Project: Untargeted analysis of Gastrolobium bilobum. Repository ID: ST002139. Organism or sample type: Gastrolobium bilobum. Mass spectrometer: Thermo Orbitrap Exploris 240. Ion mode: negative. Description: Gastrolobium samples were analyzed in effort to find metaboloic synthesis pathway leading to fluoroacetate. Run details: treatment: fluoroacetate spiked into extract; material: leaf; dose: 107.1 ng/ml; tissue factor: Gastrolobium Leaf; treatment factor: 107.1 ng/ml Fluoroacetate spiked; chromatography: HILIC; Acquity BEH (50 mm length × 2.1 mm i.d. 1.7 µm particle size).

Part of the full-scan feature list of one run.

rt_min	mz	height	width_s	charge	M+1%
1.05	425.0033	1.3e5	3	-	-
1.06	669.1308	2.4e5	3	-	-
1.06	272.0260	1.9e5	3	-	-
1.06	101.0130	6.6e4	2	-	-
1.06	147.0299	2.7e5	4	-	-
1.06	401.9478	1.5e5	4	-	-
1.06	296.9813	8.0e4	1	-	-
1.06	176.8173	3.8e5	4	-	-
1.06	180.8129	3.0e5	3	-	-
1.06	63.5043	1.0e5	1	-	-
1.06	175.0134	2.8e5	6	-	-
1.06	192.0231	2.3e5	6	-	-
1.06	337.0190	1.3e5	2	-	-
1.06	102.0196	1.1e5	3	-	-
1.06	257.0231	1.1e5	2	-	-
1.07	385.0515	4.2e5	6	-	-
1.07	174.0169	1.9e5	4	-	-
1.07	220.0180	4.5e5	7	1	16
1.07	182.9833	1.1e5	3	-	-
1.07	129.9757	7.2e4	1	-	-
1.08	386.0729	3.5e5	3	1	22
1.08	238.0093	1.7e5	4	-	-
1.08	191.0153	5.0e4	1	-	-
1.08	367.0407	5.8e5	6	1	15
1.08	150.0562	1.0e5	2	-	-
1.08	325.1844	9.6e4	1	-	-
1.08	190.0356	2.2e5	7	-	-
1.08	280.0310	2.0e5	5	-	-
1.08	357.0047	1.7e5	5	-	-
1.08	351.0569	1.3e5	2	-	-
1.08	353.1091	1.2e5	3	-	-
1.08	371.0041	6.8e4	2	-	-
1.08	173.0015	6.1e4	1	-	-
1.09	223.0459	5.1e5	3	1	11
1.09	209.9892	1.8e5	5	-	-
1.09	68.9958	7.7e4	2	-	-
1.09	262.9053	5.7e4	4	-	-
1.09	364.0523	4.0e5	2	-	-
1.09	382.0628	2.0e5	2	-	-
1.09	397.0447	1.0e5	1	-	-
1.09	375.0156	8.3e4	2	-	-
1.09	142.9949	4.9e4	1	-	-
1.09	281.0514	3.8e5	2	1	17
1.09	177.0405	2.4e5	4	-	-
1.09	163.0248	7.9e4	10	-	-
1.09	213.0164	5.1e4	3	-	-
1.10	336.9990	2.8e5	2	-	-
1.10	291.0346	1.1e5	3	-	-
1.10	322.1145	7.8e4	2	-	-
1.10	335.9423	6.4e4	2	-	-
1.10	263.0405	1.7e5	2	-	-
1.10	267.0358	7.2e4	2	-	-
1.10	211.0936	1.0e5	2	-	-
1.10	294.0283	6.8e4	2	-	-
1.11	304.0286	1.2e5	3	-	-
1.11	296.9814	1.1e5	3	-	-
1.11	369.0860	5.8e4	2	-	-
1.11	552.2744	5.8e4	2	-	-
1.11	434.2110	6.9e4	1	-	-
1.11	117.0194	4.4e4	1	-	-
1.11	228.0837	1.4e5	2	-	-
1.11	240.0360	1.3e5	3	-	-
1.11	80.0016	5.5e4	1	-	-
1.11	146.0346	5.3e4	1	-	-
1.11	144.9917	5.0e4	1	-	-
1.11	173.0455	7.9e4	4	-	-
1.11	57.9757	4.7e4	1	-	-
1.12	433.2079	1.9e5	3	-	-
1.12	242.0670	1.7e5	2	-	-
1.12	551.2710	1.7e5	3	-	-
1.12	226.0125	9.5e4	4	-	-
1.12	325.1844	7.9e4	5	-	-
1.12	390.8702	5.1e4	9	-	-
1.12	324.9576	4.8e4	1	-	-
1.12	434.0940	1.6e5	2	-	-
1.12	321.0468	4.9e4	1	-	-
1.12	450.1980	1.9e5	2	-	-
1.12	305.0210	1.4e5	1	-	-
1.12	362.8755	5.4e4	1	-	-
1.12	132.8678	4.0e5	1	-	-
1.12	128.9596	1.4e5	9	-	-
1.12	289.9242	5.3e4	3	-	-
1.13	340.9214	1.1e5	6	-	-
1.13	68.0142	6.2e4	8	-	-
1.13	287.1502	6.0e4	2	-	-
1.13	236.8303	5.0e4	1	-	-
1.13	183.9869	4.8e4	2	-	-
1.13	568.2609	1.0e5	2	-	-
1.13	188.9417	4.6e4	1	-	-
1.13	63.5043	5.0e4	2	-	-
1.13	311.1349	4.4e4	2	-	-
1.13	351.0565	4.4e4	1	-	-
1.14	253.0313	1.9e5	9	-	-
1.14	254.0288	1.3e5	6	-	-
1.14	146.0347	5.8e4	5	-	-
1.14	257.0230	5.1e4	1	-	-
1.14	196.0545	4.8e4	3	-	-
1.14	227.0601	8.0e4	2	-	-
1.14	436.8748	6.7e4	4	-	-
1.14	144.9433	6.1e4	17	-	-
